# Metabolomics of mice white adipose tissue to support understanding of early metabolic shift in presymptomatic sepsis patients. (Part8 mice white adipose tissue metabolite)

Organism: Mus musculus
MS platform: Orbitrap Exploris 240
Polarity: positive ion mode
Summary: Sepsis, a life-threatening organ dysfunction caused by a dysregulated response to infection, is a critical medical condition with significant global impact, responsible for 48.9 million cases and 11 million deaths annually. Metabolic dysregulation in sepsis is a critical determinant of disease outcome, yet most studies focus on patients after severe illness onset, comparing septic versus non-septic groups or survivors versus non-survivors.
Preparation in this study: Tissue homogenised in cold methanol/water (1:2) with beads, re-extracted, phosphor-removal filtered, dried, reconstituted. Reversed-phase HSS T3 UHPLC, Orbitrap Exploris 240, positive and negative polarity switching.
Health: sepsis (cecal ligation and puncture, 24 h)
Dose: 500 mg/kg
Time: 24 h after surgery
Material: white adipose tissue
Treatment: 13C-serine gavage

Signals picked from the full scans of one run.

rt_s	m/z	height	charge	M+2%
373	767.252	8.0e5	-	-
373	639.043	7.5e5	-	-
373	548.325	7.5e5	-	-
373	546.322	7.4e5	-	-
373	637.375	7.3e5	-	-
373	562.995	6.4e5	3	-
373	639.712	6.3e5	-	-
373	764.449	6.3e5	-	-
373	548.468	6.3e5	-	-
373	958.563	6.2e5	-	-
373	462.890	5.5e5	3	-
373	547.895	5.4e5	-	-
373	552.314	5.3e5	-	-
373	693.832	4.7e5	2	-
373	479.785	4.5e5	-	-
373	766.651	4.4e5	1	-
373	767.453	4.4e5	-	-
373	763.848	4.4e5	-	-
373	371.716	4.3e5	-	-
373	958.312	4.2e5	2	-
373	546.466	4.0e5	-	-
373	449.796	3.8e5	-	-
373	955.060	3.7e5	-	-
373	764.650	3.5e5	-	-
373	548.612	3.1e5	-	-
373	171.114	2.9e5	-	-
373	692.918	2.8e5	-	-
373	685.378	2.7e5	2	-
373	477.908	2.6e5	-	-
373	395.226	2.6e5	-	-
373	478.284	2.1e5	-	-
373	770.056	1.7e5	-	-
373	380.198	1.5e5	-	-
374	300.700	1.0e6	-	-
374	135.102	6.7e5	-	-
374	593.345	6.6e5	3	-
374	535.064	5.6e5	-	-
374	550.184	5.2e5	-	-
374	641.547	4.9e5	3	-
374	479.660	4.8e5	-	-
374	472.240	4.5e5	-	-
374	550.041	4.5e5	-	-
374	479.910	4.4e5	-	-
374	305.157	3.7e5	-	-
374	712.749	3.6e5	3	-
374	506.278	3.6e5	3	-
374	73.065	3.5e5	-	-
374	479.534	2.9e5	2	-
374	540.315	2.6e5	-	-
374	402.235	2.6e5	-	-
374	545.302	2.6e5	-	-
374	374.237	2.5e5	-	-
374	843.477	2.4e5	3	-
374	641.380	2.3e5	3	-
374	550.471	2.3e5	-	-
374	345.213	2.0e5	-	-
374	357.212	1.9e5	-	-
374	472.325	1.4e5	-	-
374	647.398	9.1e5	3	-
374	549.986	4.3e5	3	-
374	534.813	4.1e5	2	-
374	421.777	3.9e5	-	-
374	475.241	3.5e5	-	-
374	481.412	2.9e5	-	-
374	549.898	2.3e5	-	-
374	769.655	2.2e5	-	-
374	652.871	2.2e5	-	-
374	769.857	2.0e5	-	-
374	481.663	2.0e5	-	-
374	456.269	2.0e5	-	-
374	422.746	1.7e5	-	-
374	711.705	1.5e5	-	-
375	250.681	6.3e5	-	-
375	312.153	6.2e5	-	-
375	290.171	5.8e5	-	-
375	304.187	5.0e5	-	-
375	725.663	4.9e5	2	-
375	577.929	4.8e5	-	-
375	722.159	4.8e5	-	-
375	580.932	4.0e5	-	-
375	721.907	3.9e5	2	-
375	725.413	3.4e5	2	-
375	324.156	3.4e5	-	-
375	444.318	3.0e5	-	-
375	147.076	3.0e5	-	-
375	580.531	2.7e5	-	-
375	366.224	2.6e5	-	-
375	581.133	2.4e5	-	-
375	201.123	2.4e5	-	-
375	326.169	2.3e5	-	-
375	481.537	2.1e5	-	-
375	626.381	2.0e5	-	-
375	646.213	2.0e5	3	-
375	554.042	1.9e5	-	-
375	876.896	1.7e5	-	-
375	674.389	1.7e5	-	-
375	867.299	1.3e5	-	-
376	260.186	6.4e5	-	-
376	314.208	5.3e5	-	-
376	529.651	4.7e5	3	-
376	372.187	4.2e5	-	-
376	332.182	4.1e5	-	-
376	580.732	4.0e5	-	-
376	777.399	3.0e5	-	-
376	520.275	2.9e5	-	-
376	577.728	2.5e5	-	-
376	343.198	2.0e5	-	-
376	332.218	1.8e5	-	-
376	877.100	1.7e5	-	-
376	274.176	7.1e5	-	-
376	515.794	5.0e5	-	-
376	296.158	4.8e5	-	-
376	239.137	4.5e5	-	-
376	320.150	4.1e5	-	-
376	473.271	2.6e5	-	-
376	484.759	2.5e5	-	-
376	579.324	2.4e5	-	-
376	419.244	2.4e5	-	-
376	721.862	1.9e5	-	-
376	187.144	1.6e5	-	-
376	396.212	1.5e5	-	-
376	605.330	1.4e5	-	-
377	508.272	9.2e5	3	-
377	379.742	8.7e5	-	-
377	133.076	8.6e5	-	-
377	209.138	6.2e5	-	-
377	432.733	3.3e5	-	-
377	761.906	3.2e5	2	-
377	572.340	2.6e5	-	-
377	157.086	2.2e5	-	-
377	69.070	1.4e5	-	-
378	359.229	1.4e6	-	-
378	577.770	1.2e6	2	-
378	320.164	6.6e5	-	-
378	515.319	6.2e5	1	-
378	536.809	5.3e5	-	-
378	381.211	4.3e5	-	-
378	709.355	3.3e5	2	-
378	604.704	3.1e5	-	-
378	634.342	3.0e5	-	-
378	451.267	2.9e5	-	-
378	805.906	2.3e5	-	-
378	513.340	2.2e5	-	-
378	594.992	2.0e5	-	-
378	715.727	1.3e5	-	-
378	527.355	1.1e6	-	-
378	374.228	7.7e5	-	-
378	683.365	6.0e5	2	-
378	275.160	4.6e5	-	-
378	500.585	4.5e5	3	-
378	560.665	4.2e5	3	-
378	570.804	3.7e5	2	-
378	798.078	2.4e5	3	-
378	122.096	2.4e5	-	-
378	561.316	2.1e5	-	-
378	750.374	1.9e5	-	-
379	358.207	1.1e6	-	-
379	502.336	1.1e6	-	-
379	520.964	1.0e6	3	-
379	430.267	5.4e5	-	-
379	251.671	4.6e5	-	-
379	267.083	3.5e5	-	-
379	330.212	2.8e5	-	-
379	169.086	2.8e5	-	-
379	346.714	2.4e5	-	-
379	341.180	2.4e5	-	-
379	517.335	1.8e5	-	-
379	371.192	1.7e5	-	-
379	141.091	1.5e5	-	-
380	302.207	1.0e6	-	-
380	72.081	9.9e5	-	-
380	267.134	9.3e5	-	-
380	308.160	7.1e5	-	-
380	409.208	5.7e5	-	-
380	551.281	4.6e5	3	-
380	213.160	4.4e5	-	-
380	132.102	4.4e5	-	-
380	792.245	4.4e5	-	-
380	758.109	4.2e5	-	-
380	227.175	4.0e5	-	-
380	950.291	3.7e5	-	-
380	465.229	3.3e5	2	-
380	294.861	3.2e5	-	-
380	792.076	3.0e5	3	-
380	644.022	2.9e5	3	-
380	950.090	2.9e5	-	-
380	950.692	2.9e5	-	-
380	743.457	2.7e5	3	-
380	950.492	2.5e5	-	-
380	480.244	2.2e5	-	-
380	924.479	1.8e5	-	-
380	661.350	1.6e5	-	-
380	187.096	1.4e5	-	-
380	629.826	1.4e5	-	-
380	876.494	1.3e5	-	-
380	380.218	1.3e6	-	-
380	368.229	1.1e6	-	-
380	584.333	9.7e5	3	-
380	359.265	8.8e5	-	-
380	794.748	5.9e5	-	-
380	673.039	4.7e5	3	-
380	366.166	3.7e5	-	-
380	468.288	3.6e5	-	-
380	300.192	3.0e5	-	-
380	460.313	3.0e5	-	-
380	687.033	2.8e5	-	-
380	685.395	2.3e5	2	-
380	199.144	2.0e5	-	-
380	540.363	1.3e5	-	-
381	569.976	1.1e6	3	-
381	269.095	9.6e5	-	-
381	794.413	8.5e5	-	-
381	378.202	7.4e5	-	-
381	259.105	6.9e5	-	-
381	953.295	6.6e5	-	-
381	316.223	6.5e5	-	-
381	953.094	6.1e5	-	-
381	278.186	6.1e5	-	-
381	794.246	5.6e5	3	-
381	387.272	5.3e5	-	-
381	353.722	4.7e5	2	-
381	952.893	4.6e5	-	-
381	183.102	4.4e5	-	-
381	953.495	4.4e5	-	-
381	685.647	4.3e5	-	-
381	953.695	2.9e5	-	-
381	338.205	1.8e5	-	-
382	450.614	9.8e5	3	-
382	372.213	6.0e5	-	-
382	292.129	5.1e5	-	-
382	397.262	4.8e5	-	-
382	421.281	3.8e5	-	-
382	725.913	3.8e5	-	-
382	583.535	3.8e5	-	-
382	763.956	3.7e5	-	-
382	522.802	3.5e5	-	-
382	583.735	3.3e5	-	-
382	675.418	3.3e5	2	-
382	764.206	3.3e5	-	-
382	172.133	3.0e5	-	-
382	418.264	2.9e5	-	-
382	460.949	2.8e5	3	-
382	580.932	2.7e5	-	-
382	690.921	2.6e5	-	-
382	737.885	2.4e5	2	-
382	564.987	1.3e5	-	-
382	726.894	1.4e6	2	-
382	573.813	1.2e6	2	-
382	597.857	9.4e5	-	-
382	503.325	5.0e5	-	-
382	393.213	4.9e5	-	-
382	696.371	4.8e5	3	-
382	407.767	4.8e5	2	-
382	436.237	4.8e5	1	-
382	725.663	4.6e5	-	-
382	728.918	4.6e5	2	-
382	395.727	4.3e5	2	-
382	729.167	4.2e5	2	-
382	167.107	4.2e5	-	-
382	577.300	4.1e5	-	-
382	456.744	3.3e5	-	-
382	671.642	3.0e5	-	-
382	415.195	3.0e5	-	-
382	156.138	3.0e5	-	-
382	225.110	2.8e5	-	-
382	583.335	2.7e5	-	-
382	550.647	2.5e5	3	-
382	653.738	2.3e5	-	-
382	185.117	2.0e5	-	-
382	768.415	1.9e5	-	-
382	85.065	1.8e5	-	-
382	790.446	1.6e5	-	-
382	95.085	1.4e5	-	-
382	810.793	1.3e5	-	-
383	500.356	7.7e5	1	-
383	461.926	6.5e5	3	-
383	319.140	4.7e5	-	-
383	608.339	4.5e5	-	-
383	691.352	4.1e5	-	-
383	250.681	2.9e5	-	-
383	759.389	2.2e5	-	-
383	373.245	1.9e5	-	-
383	590.668	1.8e5	3	-
383	102.091	1.8e5	-	-
383	595.340	1.8e5	-	-
383	398.194	1.3e5	-	-
384	433.225	1.4e6	2	-
384	329.150	8.8e5	-	-
384	333.156	7.5e5	-	-
384	416.228	7.4e5	1	-
384	395.750	6.9e5	2	-
384	188.152	6.4e5	-	-
384	253.164	4.5e5	-	-
384	360.729	4.2e5	-	-
384	561.315	3.8e5	-	-
384	416.212	2.9e5	-	-
384	632.304	2.7e5	-	-
384	403.219	2.2e5	-	-
384	634.315	1.0e6	3	-
384	379.221	5.9e5	-	-
384	741.402	4.3e5	-	-
384	611.024	2.4e5	-	-
384	698.385	2.0e5	-	-
385	574.649	1.1e6	3	-
385	657.887	7.6e5	-	-
385	657.636	6.5e5	2	-
385	756.082	5.0e5	3	-
385	613.336	2.7e5	-	-
385	687.334	2.6e5	-	-
385	861.467	1.6e5	-	-
385	306.145	1.0e6	-	-
385	317.093	6.0e5	-	-
385	324.189	5.2e5	-	-
385	477.738	4.8e5	-	-
385	487.767	2.5e5	-	-
385	131.064	2.4e5	-	-
385	430.263	2.2e5	-	-
385	876.512	1.6e5	-	-
385	278.233	1.5e5	-	-
385	817.453	1.3e5	-	-
386	302.207	1.4e6	1	-
386	691.864	1.1e6	2	-
386	805.473	5.7e5	2	-
386	461.578	5.1e5	3	-
386	525.634	4.3e5	3	-
386	740.100	3.4e5	3	-
386	583.832	3.3e5	-	-
386	408.709	3.1e5	-	-
386	629.615	3.0e5	-	-
386	115.075	3.0e5	-	-
386	163.977	2.2e5	-	-
386	555.577	2.0e5	-	-
387	346.216	1.2e6	2	-
387	838.469	7.8e5	2	-
387	703.128	7.1e5	-	-
387	544.346	7.1e5	-	-
387	703.380	4.2e5	-	-
387	597.833	4.0e5	-	-
387	638.987	3.9e5	3	-
387	736.412	3.8e5	-	-
387	566.642	3.6e5	-	-
387	667.344	3.0e5	-	-
387	667.544	2.9e5	-	-
387	407.229	2.9e5	-	-
387	703.629	2.8e5	-	-
387	430.209	2.6e5	-	-
387	577.288	2.5e5	-	-
387	101.060	2.5e5	-	-
387	736.747	2.4e5	-	-
387	529.336	1.6e5	-	-
387	672.010	8.4e5	3	-
387	317.147	8.4e5	-	-
387	564.344	6.6e5	3	-
387	202.180	3.9e5	-	-
387	81.070	3.3e5	-	-
387	423.760	3.3e5	-	-
387	515.282	3.0e5	-	-
387	127.075	2.8e5	-	-
387	728.366	2.3e5	-	-
387	400.232	1.8e5	-	-
387	641.334	1.8e5	-	-
387	109.065	1.4e5	-	-
388	633.355	1.2e6	3	-
388	864.471	1.0e6	2	-
388	830.170	9.3e5	2	-
388	594.623	7.7e5	3	-
388	644.359	7.4e5	2	-
388	316.223	7.4e5	-	-
388	706.386	6.1e5	-	-
388	583.378	5.3e5	2	-
388	202.107	5.2e5	-	-
388	216.123	4.9e5	-	-
388	583.977	4.2e5	3	-
388	550.334	3.6e5	2	-
388	664.339	3.5e5	-	-
388	156.102	2.9e5	-	-
388	643.358	2.8e5	-	-
388	934.228	2.6e5	-	-
388	272.089	2.4e5	-	-
388	705.391	2.4e5	-	-
388	338.205	2.3e5	-	-
388	747.384	2.2e5	-	-
388	668.032	2.2e5	-	-
388	334.140	2.2e5	-	-
388	934.103	2.2e5	-	-
388	391.200	1.4e5	-	-
389	658.360	1.1e6	2	-
389	744.893	7.8e5	2	-
389	430.302	4.2e5	-	-
389	847.930	3.9e5	2	-
389	824.096	3.7e5	-	-
389	732.529	3.5e5	3	-
389	732.640	3.4e5	-	-
389	620.350	3.3e5	-	-
389	848.683	2.8e5	-	-
389	805.162	2.7e5	-	-
389	389.588	2.5e5	-	-
389	460.239	2.5e5	-	-
389	478.316	2.2e5	-	-
389	824.471	1.8e5	-	-
